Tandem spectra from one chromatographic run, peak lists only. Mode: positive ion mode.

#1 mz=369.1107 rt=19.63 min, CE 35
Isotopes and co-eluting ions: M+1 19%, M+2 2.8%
130.1304 46
174.1441 30
207.0612 999

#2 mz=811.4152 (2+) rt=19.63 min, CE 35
666.0944 124
680.0938 529
680.9307 83
722.6243 122
736.6170 999
737.4587 226
788.5427 150
1065.4808 71
1164.5269 155
1165.5984 126

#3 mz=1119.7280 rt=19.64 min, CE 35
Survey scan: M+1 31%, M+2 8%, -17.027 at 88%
658.5602 465
977.7054 660
1055.0269 999

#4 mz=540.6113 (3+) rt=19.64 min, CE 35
334.8581 122
378.2818 999
440.0369 482
444.6876 338
477.3975 137
523.1372 379
583.1546 214
736.5026 175
787.3484 153
860.4818 150

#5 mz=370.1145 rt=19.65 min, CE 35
208.2466 999
226.2572 92
250.3136 75
290.9394 82
301.8320 72
316.3829 68
319.1566 75
328.1529 100
329.0584 111
352.2571 602

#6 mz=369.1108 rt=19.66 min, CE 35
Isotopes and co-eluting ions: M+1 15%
175.0854 52
207.1090 999
225.1607 54
249.1988 33
327.0406 111
328.3195 36
351.0864 303

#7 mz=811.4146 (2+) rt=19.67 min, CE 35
666.0616 143
679.8375 234
680.4894 335
722.7200 120
736.6764 999
737.3734 183
788.1934 194
793.4632 105
1164.4894 138
1165.5892 124

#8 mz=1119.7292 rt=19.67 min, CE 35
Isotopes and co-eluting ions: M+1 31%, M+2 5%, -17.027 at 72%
589.0772 222
763.8347 662
792.0179 228
809.3721 266
843.5050 324
960.1929 999
1040.6985 721
1069.3074 203
1086.8525 476
1101.1042 320

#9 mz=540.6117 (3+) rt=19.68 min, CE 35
208.1351 319
271.3003 374
334.3397 267
335.8522 250
340.1471 275
411.3607 465
480.1900 431
522.1501 999
522.9528 637
537.7879 350

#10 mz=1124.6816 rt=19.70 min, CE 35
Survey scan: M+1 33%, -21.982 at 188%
994.5038 43
995.5284 72
1038.6638 34
1065.6125 578
1066.6207 999
1096.7316 31
1105.6591 111
1106.6066 276

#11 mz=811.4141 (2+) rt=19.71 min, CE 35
666.1990 108
680.1718 450
680.9092 89
722.6829 114
736.6992 999
737.6202 207
788.2161 174
793.6262 87
1164.5330 117
1165.5337 118

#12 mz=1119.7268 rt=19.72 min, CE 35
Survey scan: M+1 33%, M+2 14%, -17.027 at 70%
448.2108 159
602.3340 279
785.5585 468
967.3622 684
1045.4510 999
1073.7108 790
1075.8501 175
1084.6998 296
1101.1610 67

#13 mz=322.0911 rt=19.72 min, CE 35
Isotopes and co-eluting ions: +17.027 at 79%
146.0784 999
258.1140 48
276.0273 132
286.0570 62
304.0776 288

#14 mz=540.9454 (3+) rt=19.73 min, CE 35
308.2803 140
378.3277 153
484.7684 97
491.3674 392
522.7726 119
523.4370 84
529.3755 121
626.1021 95
736.5148 999
801.4387 82

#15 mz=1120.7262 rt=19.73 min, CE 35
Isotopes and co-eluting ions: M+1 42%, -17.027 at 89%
561.4585 446
877.7017 527
878.6343 369
889.8955 374
972.9796 602
989.9785 999
1007.7649 613
1029.4937 378
1077.9611 328
1088.4746 441

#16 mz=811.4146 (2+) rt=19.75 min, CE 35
666.1870 155
679.7870 226
680.4243 486
723.0873 114
736.3287 331
736.9830 999
788.1945 244
793.6582 103
1164.5076 131
1165.5402 177

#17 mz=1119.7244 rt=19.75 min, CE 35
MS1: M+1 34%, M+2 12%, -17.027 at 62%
899.9125 601
974.2296 337
999.0171 400
1058.8925 434
1087.3007 999
1091.7238 653

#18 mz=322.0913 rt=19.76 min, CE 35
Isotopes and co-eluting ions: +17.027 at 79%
146.0589 999
276.0753 110
286.1735 59
304.0632 256

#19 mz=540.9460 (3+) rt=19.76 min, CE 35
327.1843 98
377.9562 172
437.4353 80
442.8251 122
481.1996 120
496.5010 138
509.5777 387
522.2841 150
680.2324 184
736.8369 999

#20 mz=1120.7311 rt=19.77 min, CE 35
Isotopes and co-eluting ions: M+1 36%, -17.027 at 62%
738.5087 391
879.3920 658
920.6458 387
990.1461 334
1007.9675 508
1010.6746 374
1077.5127 831
1091.4673 999
1093.6260 496
1102.3296 371

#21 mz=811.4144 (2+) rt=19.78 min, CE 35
666.1069 139
679.8281 220
680.5009 410
722.6749 132
736.6597 999
737.4599 252
788.2070 263
793.6375 110
1164.5050 164
1165.5603 146

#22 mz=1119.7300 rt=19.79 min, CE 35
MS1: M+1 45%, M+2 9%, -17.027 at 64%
345.9353 408
515.4747 390
544.2800 300
588.2640 398
930.9531 580
956.4133 857
962.8064 999
1019.9689 823
1089.4160 457
1091.2478 655

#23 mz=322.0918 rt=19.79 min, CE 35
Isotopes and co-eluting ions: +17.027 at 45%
146.0660 999
258.0800 34
276.0323 108
286.1906 55
304.1472 263

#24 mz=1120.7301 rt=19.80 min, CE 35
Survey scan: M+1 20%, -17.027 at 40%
569.7701 357
808.5692 294
830.4406 285
889.9854 999
896.8519 379
964.4033 325
994.5947 463
1010.5740 309
1077.6379 241
1093.8737 938

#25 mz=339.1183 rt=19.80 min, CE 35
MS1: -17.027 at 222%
146.9736 266
163.1043 388
177.1656 862
210.0572 654
286.0054 214
303.3558 337
321.1646 999
322.1736 447
323.1434 304
324.1004 210

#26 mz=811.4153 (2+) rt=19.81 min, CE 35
666.1217 121
680.1635 539
680.8721 87
723.1063 100
736.6644 999
737.4748 303
788.3717 211
793.5387 103
1164.5323 100
1165.5684 164

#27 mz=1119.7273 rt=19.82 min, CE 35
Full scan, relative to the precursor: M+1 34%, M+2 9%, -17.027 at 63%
568.4703 357
775.2658 228
810.6219 225
869.9292 88
894.9554 343
973.3024 977
995.1865 268
1061.3383 599
1087.5377 999
1088.2915 375

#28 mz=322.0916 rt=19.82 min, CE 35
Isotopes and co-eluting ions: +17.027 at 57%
146.0679 999
276.1812 106
286.1055 59
304.0581 236

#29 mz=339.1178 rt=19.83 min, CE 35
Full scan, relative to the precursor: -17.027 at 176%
145.1613 116
147.0081 195
163.1446 101
177.1107 284
210.0826 287
251.0146 80
303.3093 155
321.1098 999
322.0427 198
322.9366 128

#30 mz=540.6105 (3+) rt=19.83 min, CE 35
404.4987 43
456.7484 51
483.5359 59
497.9664 74
509.6473 57
523.2107 107
525.7236 228
629.5877 76
704.3997 50
736.6822 999

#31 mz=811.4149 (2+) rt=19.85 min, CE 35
666.1944 134
679.7778 167
680.4831 480
722.6826 112
736.2863 413
736.9898 999
788.2016 158
793.2996 81
1164.5854 137
1165.6272 157

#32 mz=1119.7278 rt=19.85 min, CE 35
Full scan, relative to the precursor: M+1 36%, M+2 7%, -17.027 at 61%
559.1338 999
769.1737 138
775.1571 655
779.9241 151
954.9353 333
974.1030 210
1075.9907 296
1087.8586 197
1091.9014 500
1101.1157 439

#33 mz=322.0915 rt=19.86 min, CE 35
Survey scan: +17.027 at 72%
146.0938 999
258.1938 34
276.0656 114
286.1074 65
304.1664 237

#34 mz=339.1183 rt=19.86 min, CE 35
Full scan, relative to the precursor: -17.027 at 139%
147.1931 126
163.1426 146
177.1454 670
210.1358 308
298.0627 196
303.3330 203
321.1262 999
322.2189 274
323.2539 385
324.0862 180

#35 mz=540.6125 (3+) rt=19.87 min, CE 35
243.2399 362
307.8912 999
358.4938 534
378.2111 949
389.1475 402
491.3886 536
507.9478 630
522.2156 891
523.0418 798
533.5954 332

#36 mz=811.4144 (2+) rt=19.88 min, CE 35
666.0759 121
680.0880 503
680.9971 77
722.6310 128
736.6395 999
737.5546 196
787.8354 70
788.5742 105
1164.5708 131
1165.5673 105

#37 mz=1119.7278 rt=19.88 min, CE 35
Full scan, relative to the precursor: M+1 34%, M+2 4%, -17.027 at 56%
419.1696 999
711.4924 969
887.7710 887
910.3252 444
932.2804 783
963.8252 514
989.6017 921
1065.9701 750
1076.1321 597
1101.8695 537

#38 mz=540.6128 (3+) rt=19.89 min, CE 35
211.3599 377
393.1767 999
409.2811 572
426.2208 543
470.4327 389
509.0502 417
512.1440 507
522.3901 665
682.6943 610
727.6925 662

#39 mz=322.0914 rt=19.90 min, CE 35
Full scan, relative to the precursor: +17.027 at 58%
146.0837 999
258.1551 38
276.0280 117
286.0493 60
304.0639 278

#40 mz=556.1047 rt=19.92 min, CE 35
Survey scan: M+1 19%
162.0462 154
409.9379 999
474.8750 37
534.0266 32
538.2933 41
539.1091 31
543.0114 85
546.8335 30

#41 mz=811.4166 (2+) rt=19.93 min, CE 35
666.1636 104
679.7893 220
680.5065 363
722.6763 126
736.6590 999
737.4582 224
788.1836 169
793.6718 107
1164.5358 118
1165.5442 125

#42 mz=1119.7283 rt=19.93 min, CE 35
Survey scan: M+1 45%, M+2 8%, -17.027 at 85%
438.9487 283
455.2659 999
576.2062 561
710.6254 632
810.7517 655
877.5050 586

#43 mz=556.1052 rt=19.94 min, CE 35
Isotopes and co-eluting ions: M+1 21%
162.1353 188
409.9914 999
477.1475 38
488.0419 36
497.3081 47
523.2463 33
531.7939 89
543.7274 38

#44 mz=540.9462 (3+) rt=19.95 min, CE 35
329.2312 149
335.4904 129
411.0795 82
460.3857 190
485.4336 216
491.4431 639
504.3058 108
522.6422 242
523.2638 211
736.7289 999

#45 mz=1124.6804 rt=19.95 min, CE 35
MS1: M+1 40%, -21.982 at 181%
994.5439 34
995.5811 66
1038.5962 32
1065.6401 525
1066.6040 999
1096.7600 36
1105.6643 113
1106.6464 241

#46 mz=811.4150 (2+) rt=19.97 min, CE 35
666.5409 82
679.7309 182
680.4450 372
722.6929 108
736.6747 999
737.5429 155
788.2123 143
793.5464 85
1164.5295 122
1165.5684 126

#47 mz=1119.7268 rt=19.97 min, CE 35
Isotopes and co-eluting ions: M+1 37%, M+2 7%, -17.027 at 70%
661.9326 410
699.1813 356
730.5822 547
742.4548 929
895.3259 428
912.1609 345
920.7354 791
987.0186 999
1079.2661 559
1101.4297 301

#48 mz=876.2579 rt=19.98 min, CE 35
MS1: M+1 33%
346.0081 38
350.9749 218
369.0829 693
530.8564 999
652.0864 87

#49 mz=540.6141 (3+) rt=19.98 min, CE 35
329.2679 432
347.1630 419
378.2545 591
379.3257 281
476.2338 344
479.5269 552
482.2844 406
491.3546 999
522.7569 790
667.7217 508

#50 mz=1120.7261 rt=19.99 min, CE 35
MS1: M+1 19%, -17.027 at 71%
644.7755 217
890.1639 219
964.5464 242
990.0028 722
1007.6650 409
1009.5405 147
1010.5403 528
1084.4722 193
1089.0737 158
1093.5325 999

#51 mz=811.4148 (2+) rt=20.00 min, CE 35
666.1724 121
680.0788 564
680.9449 95
722.6295 118
736.6349 999
737.4330 196
787.7889 83
788.5839 171
1164.5645 135
1165.5999 120

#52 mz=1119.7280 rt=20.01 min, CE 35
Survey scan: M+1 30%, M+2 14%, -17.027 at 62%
736.3563 217
811.4174 688
875.5693 999
962.5692 599
1087.3093 846
1089.4445 424

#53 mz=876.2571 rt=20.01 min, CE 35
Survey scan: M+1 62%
291.1435 35
351.2311 170
369.0969 784
438.9695 47
530.9113 999
652.0317 98
831.0198 34

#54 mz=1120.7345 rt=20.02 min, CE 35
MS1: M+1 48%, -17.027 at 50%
878.0923 474
890.2559 206
912.6118 226
989.9598 940
1007.6138 329
1010.3535 422
1085.2412 999
1086.2068 193
1093.4423 641
1102.5560 309

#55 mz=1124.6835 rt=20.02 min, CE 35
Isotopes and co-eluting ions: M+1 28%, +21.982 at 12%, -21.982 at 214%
994.5889 48
995.6414 79
1038.6497 43
1065.6561 695
1066.6322 999
1096.6487 41
1105.7952 183
1106.6881 245

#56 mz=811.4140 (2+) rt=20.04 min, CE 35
666.1152 151
680.0897 645
680.9573 153
723.0839 106
736.2983 670
737.0154 999
788.1813 249
801.6774 85
1164.5151 198
1165.5599 158

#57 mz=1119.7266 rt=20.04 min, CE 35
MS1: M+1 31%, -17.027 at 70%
475.9948 62
531.9531 49
546.0967 168
608.9724 85
619.6497 85
957.2462 49
986.7585 174
1039.7031 199
1087.4310 999
1091.9963 350

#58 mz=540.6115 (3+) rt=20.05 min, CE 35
290.3412 338
438.5278 421
439.4998 357
440.3090 811
494.0980 957
508.5842 381
518.2404 739
523.2123 688
527.9620 687
639.0932 999

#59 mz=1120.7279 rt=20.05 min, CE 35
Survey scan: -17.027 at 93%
579.5199 375
766.9290 154
835.5682 313
863.9838 209
877.6201 172
878.5388 262
890.0896 541
990.0088 999
1077.7029 240
1093.6570 464

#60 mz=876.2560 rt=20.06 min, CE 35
351.0183 274
361.2523 39
369.0947 861
530.9475 999
538.0179 57
556.1706 47
651.9546 186
713.6961 46
746.7723 74
801.5267 54

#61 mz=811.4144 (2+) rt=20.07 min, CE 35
666.4803 112
680.1901 491
680.9730 112
722.7376 129
736.6812 999
737.3860 218
788.2937 189
793.9874 73
1164.5747 136
1165.6252 145

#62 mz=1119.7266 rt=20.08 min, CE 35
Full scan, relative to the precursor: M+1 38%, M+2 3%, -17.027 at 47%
779.5363 249
812.1390 523
963.6262 420
1008.8169 999
1012.6104 386
1044.5747 762
1057.2092 385
1087.3228 441
1089.5249 521
1102.1169 259

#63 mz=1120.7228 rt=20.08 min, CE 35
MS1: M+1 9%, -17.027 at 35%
777.9178 649
781.6105 614
912.3104 483
964.7324 711
989.9071 999
1007.4934 513
1010.5542 859
1062.8698 453
1093.8623 815
1106.1135 389

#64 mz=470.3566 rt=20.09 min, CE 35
308.1241 506
354.3010 265
388.6945 985
406.0951 465
406.9297 293
428.9279 476
438.0603 296
441.8834 185
451.8701 315
453.1216 999

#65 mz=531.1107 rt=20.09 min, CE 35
207.0954 56
286.2553 47
287.3057 52
297.1266 60
369.2397 90
397.8200 39
410.1163 999
450.3065 41
484.9847 73
513.0040 58

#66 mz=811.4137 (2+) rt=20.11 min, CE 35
666.1022 121
680.1240 409
680.9666 102
723.0231 110
736.6203 999
737.5482 193
788.1202 226
793.2206 76
1164.5664 150
1165.5698 120

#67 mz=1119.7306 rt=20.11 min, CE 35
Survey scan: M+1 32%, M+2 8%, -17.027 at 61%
568.0352 513
575.8203 999
669.2710 543
714.6072 910
719.3942 358
813.8781 816
853.1763 401
938.9937 751
1008.6711 733
1091.6038 318

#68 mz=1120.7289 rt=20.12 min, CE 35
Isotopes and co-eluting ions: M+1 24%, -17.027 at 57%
554.2261 403
633.8491 435
777.7923 325
851.6798 242
912.1869 999
938.1588 218
964.2318 557
989.9778 362
992.7008 540
1010.7864 498

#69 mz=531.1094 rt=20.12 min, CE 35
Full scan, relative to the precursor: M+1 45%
207.1254 61
268.9796 72
284.2356 93
308.3425 59
369.0925 97
400.2964 152
410.0798 999
513.3122 97
514.2242 56
514.9045 88

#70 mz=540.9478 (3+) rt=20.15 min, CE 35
460.4381 37
491.0743 86
509.7482 105
522.2053 77
525.6750 49
531.0649 39
649.4704 64
679.8852 134
736.4072 999
737.0543 413

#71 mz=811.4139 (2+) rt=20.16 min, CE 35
666.1512 140
680.1191 560
681.0164 127
722.6838 137
736.3138 428
736.9837 999
788.2161 223
793.6644 100
1164.5510 140
1165.5369 173

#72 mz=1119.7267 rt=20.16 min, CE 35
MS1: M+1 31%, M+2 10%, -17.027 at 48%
492.3341 479
503.4774 595
778.5811 663
842.5111 509
1033.4509 390
1044.2881 414
1075.1957 402
1083.0497 226
1097.2375 999
1101.1953 842

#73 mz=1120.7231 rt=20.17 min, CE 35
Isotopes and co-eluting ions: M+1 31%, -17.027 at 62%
724.8003 214
863.4786 308
878.2440 175
879.5660 207
985.0106 251
989.9382 999
1002.9806 252
1007.6986 282
1010.5898 310
1020.5383 262

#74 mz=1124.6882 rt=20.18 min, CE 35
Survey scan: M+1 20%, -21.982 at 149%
994.5986 37
995.6049 67
1038.6783 33
1065.6738 396
1066.6548 999
1096.6855 38
1105.6719 85
1106.6486 281

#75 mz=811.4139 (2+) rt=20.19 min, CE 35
665.8546 115
680.1054 789
722.6471 210
736.3694 999
737.0376 887
788.1982 297
793.1493 115
1164.5400 229
1165.5828 156
1221.5691 112

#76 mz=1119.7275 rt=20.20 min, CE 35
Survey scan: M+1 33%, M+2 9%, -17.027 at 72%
452.1816 279
610.2018 194
753.0696 114
861.9794 963
1009.9332 431
1032.0056 94
1086.8101 999

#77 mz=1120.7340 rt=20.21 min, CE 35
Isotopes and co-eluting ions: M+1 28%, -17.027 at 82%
769.2178 251
837.8041 400
878.1792 230
890.0170 256
923.8226 233
946.6870 294
964.5035 282
990.2188 999
1014.9382 238
1093.8605 503

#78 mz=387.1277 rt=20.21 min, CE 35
175.1620 41
207.2056 999
225.1357 101
368.8949 296

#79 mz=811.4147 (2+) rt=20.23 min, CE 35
666.5085 77
680.0820 490
681.0376 89
722.6808 122
736.6384 999
737.5249 129
788.1711 160
1065.4890 80
1164.5405 121
1165.6072 117

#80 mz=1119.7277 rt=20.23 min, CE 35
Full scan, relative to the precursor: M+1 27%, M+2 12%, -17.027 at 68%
574.4745 599
681.3794 314
763.7474 999
782.8318 196
837.3300 288
889.5386 246
895.3335 288
962.4623 225
1043.7139 531
1101.6901 417

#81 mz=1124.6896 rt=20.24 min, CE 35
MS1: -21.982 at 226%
994.5923 57
995.7081 69
1037.8163 39
1038.7017 40
1065.7065 757
1066.6729 999
1096.6504 42
1105.6960 173
1106.6803 249

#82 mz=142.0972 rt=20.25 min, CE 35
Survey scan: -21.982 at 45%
97.0327 244
98.0567 657
107.0917 40
114.0964 207
116.8383 42
124.1485 524
125.0334 999

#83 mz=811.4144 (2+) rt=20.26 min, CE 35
666.4999 152
680.3260 588
722.6616 130
736.6736 999
737.5128 283
788.4389 222
793.1608 83
1164.5884 141
1165.5627 134
1222.5470 63

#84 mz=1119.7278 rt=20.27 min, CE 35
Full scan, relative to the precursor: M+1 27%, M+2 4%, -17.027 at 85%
487.3001 999
590.1965 893
648.9984 680
736.2181 999
773.4611 403
810.6466 953
973.0314 709

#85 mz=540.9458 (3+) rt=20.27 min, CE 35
281.0056 150
466.2163 153
484.7314 121
519.3730 227
522.4484 192
523.1779 139
526.1750 275
582.7528 161
718.8958 148
736.5688 999

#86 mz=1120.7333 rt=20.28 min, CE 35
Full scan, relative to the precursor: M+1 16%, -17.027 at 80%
640.5307 179
649.5198 241
651.4498 157
758.0304 172
836.1569 209
910.4088 160
964.7083 169
990.0045 999
1007.7462 229
1093.6826 764

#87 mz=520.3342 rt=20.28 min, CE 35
503.2051 999

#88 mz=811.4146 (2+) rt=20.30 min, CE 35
666.5427 93
680.0862 513
681.0026 92
722.6921 152
736.6170 999
737.4290 174
787.8049 102
788.5055 149
1164.5723 161
1165.5637 111

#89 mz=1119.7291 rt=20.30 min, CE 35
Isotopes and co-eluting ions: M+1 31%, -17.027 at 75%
422.2260 549
553.1558 287
844.3391 999
994.5365 685

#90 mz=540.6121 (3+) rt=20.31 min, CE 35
283.8935 145
378.1349 540
475.0330 195
512.4205 300
523.3287 393
531.8759 247
561.4645 145
626.1568 219
634.4097 205
736.3827 999

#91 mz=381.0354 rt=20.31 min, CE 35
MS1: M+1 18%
311.9432 318
312.9913 999

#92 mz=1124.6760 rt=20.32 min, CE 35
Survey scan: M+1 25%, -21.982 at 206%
994.5959 60
995.5874 65
1038.6221 38
1065.6250 641
1066.6111 999
1096.6514 32
1105.6422 142
1106.6356 246

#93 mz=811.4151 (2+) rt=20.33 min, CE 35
666.6229 110
680.0721 500
723.1119 99
736.5924 999
737.5599 192
787.8477 117
788.5146 121
793.2565 85
1164.5603 154
1165.6191 91

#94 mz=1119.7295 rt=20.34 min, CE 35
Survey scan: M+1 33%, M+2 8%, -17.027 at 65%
732.9757 682
739.3140 592
754.3787 978
828.0452 280
955.4832 723
1089.7717 789
1091.5004 999
1097.1638 448

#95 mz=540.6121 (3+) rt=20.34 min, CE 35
377.3650 471
378.1393 747
471.9924 532
490.3459 532
492.2407 877
504.9990 580
522.1419 483
523.0253 459
559.5681 843
744.8634 999

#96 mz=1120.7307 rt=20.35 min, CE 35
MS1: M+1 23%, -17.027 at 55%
432.2368 643
722.6587 655
777.9192 557
863.6427 801
878.3749 815
989.9576 579
1007.3804 548
1010.5518 999
1031.6681 561
1104.6587 758

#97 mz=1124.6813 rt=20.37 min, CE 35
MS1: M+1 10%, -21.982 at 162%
994.5896 69
995.6306 63
1037.6418 36
1065.6636 999
1066.6239 974
1095.6084 34
1096.6755 32
1105.6891 224
1106.6537 258

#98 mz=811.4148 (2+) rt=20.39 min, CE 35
666.5684 82
680.0897 467
680.9510 105
722.4313 73
723.0457 87
736.6332 999
737.5065 220
788.1409 153
1164.5082 106
1165.4985 119

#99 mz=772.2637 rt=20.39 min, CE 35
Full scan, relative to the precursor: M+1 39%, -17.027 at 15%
312.1555 270
347.2468 362
369.2623 333
374.1691 480
617.2540 261
643.2120 221
710.3198 563
715.5684 249
727.1189 999
740.8846 389

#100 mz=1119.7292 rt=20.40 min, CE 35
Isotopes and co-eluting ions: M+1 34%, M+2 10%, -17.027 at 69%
445.4002 82
558.0670 109
614.6476 322
681.2869 99
712.3172 170
943.0227 640
964.4631 130
1032.9561 999

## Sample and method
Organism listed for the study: Brassica oleracea var. capitata
Instrument: LTQ-FT (Thermo Fisher Scientific)
This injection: organism: Brassica oleracea var. capitata; cultivar: Kinkei201gou; tissue: leaf
Study: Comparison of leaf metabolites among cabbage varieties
